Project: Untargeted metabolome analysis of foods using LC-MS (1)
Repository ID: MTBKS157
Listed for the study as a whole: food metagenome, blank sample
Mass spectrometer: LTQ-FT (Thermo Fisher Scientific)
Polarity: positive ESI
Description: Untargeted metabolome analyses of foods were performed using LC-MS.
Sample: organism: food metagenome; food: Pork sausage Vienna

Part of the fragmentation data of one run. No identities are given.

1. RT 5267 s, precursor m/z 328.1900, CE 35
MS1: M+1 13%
257.0724 = 83
229.0929 = 999
208.1449 = 182

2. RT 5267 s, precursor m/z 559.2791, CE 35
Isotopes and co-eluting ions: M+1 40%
499.2807 = 39
488.2798 = 240
487.3737 = 102
486.2886 = 93
474.2038 = 805
473.4758 = 211
460.3925 = 174
456.3213 = 156
446.3616 = 999
403.2852 = 148
375.1234 = 44
366.2983 = 42
298.2831 = 210
286.3267 = 57
272.2815 = 33
246.1178 = 52
238.2698 = 60
237.1407 = 96

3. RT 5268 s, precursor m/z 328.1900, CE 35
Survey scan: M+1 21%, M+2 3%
310.3180 = 102
309.2368 = 72
255.2141 = 45
229.1842 = 999

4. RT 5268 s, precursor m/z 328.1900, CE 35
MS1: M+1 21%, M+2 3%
257.1283 = 44
230.2111 = 41
229.1181 = 999
208.1602 = 98

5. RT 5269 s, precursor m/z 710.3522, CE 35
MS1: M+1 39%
598.2333 = 999
597.2130 = 928

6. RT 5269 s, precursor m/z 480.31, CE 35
462.2547 = 999
419.2668 = 57
339.3022 = 623

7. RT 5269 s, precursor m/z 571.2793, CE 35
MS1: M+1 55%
553.2317 = 31
500.3360 = 35
499.3401 = 57
498.3157 = 49
486.2570 = 999
468.3127 = 60
458.2722 = 247
401.2056 = 252
364.2755 = 37
359.1838 = 88
338.2704 = 42
286.2571 = 300
201.1420 = 44

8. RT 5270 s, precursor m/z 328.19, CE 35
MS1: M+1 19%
310.2155 = 52
229.1714 = 999

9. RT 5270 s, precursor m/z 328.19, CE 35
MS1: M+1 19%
257.1329 = 52
230.0737 = 39
229.0991 = 999
208.2238 = 105

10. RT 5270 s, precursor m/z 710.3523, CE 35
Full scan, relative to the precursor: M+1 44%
598.2598 = 817
597.2430 = 999

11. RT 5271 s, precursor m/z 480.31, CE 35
462.2280 = 999
419.2194 = 79
339.4223 = 586

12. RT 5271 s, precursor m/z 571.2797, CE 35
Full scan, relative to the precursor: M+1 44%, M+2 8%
552.4169 = 30
500.2355 = 38
498.9600 = 95
486.3687 = 999
485.7346 = 106
468.3166 = 57
458.4046 = 395
401.2137 = 272
373.1946 = 37
364.2388 = 46
359.1448 = 83
338.2122 = 69
286.2972 = 472
201.1198 = 73
192.0750 = 53
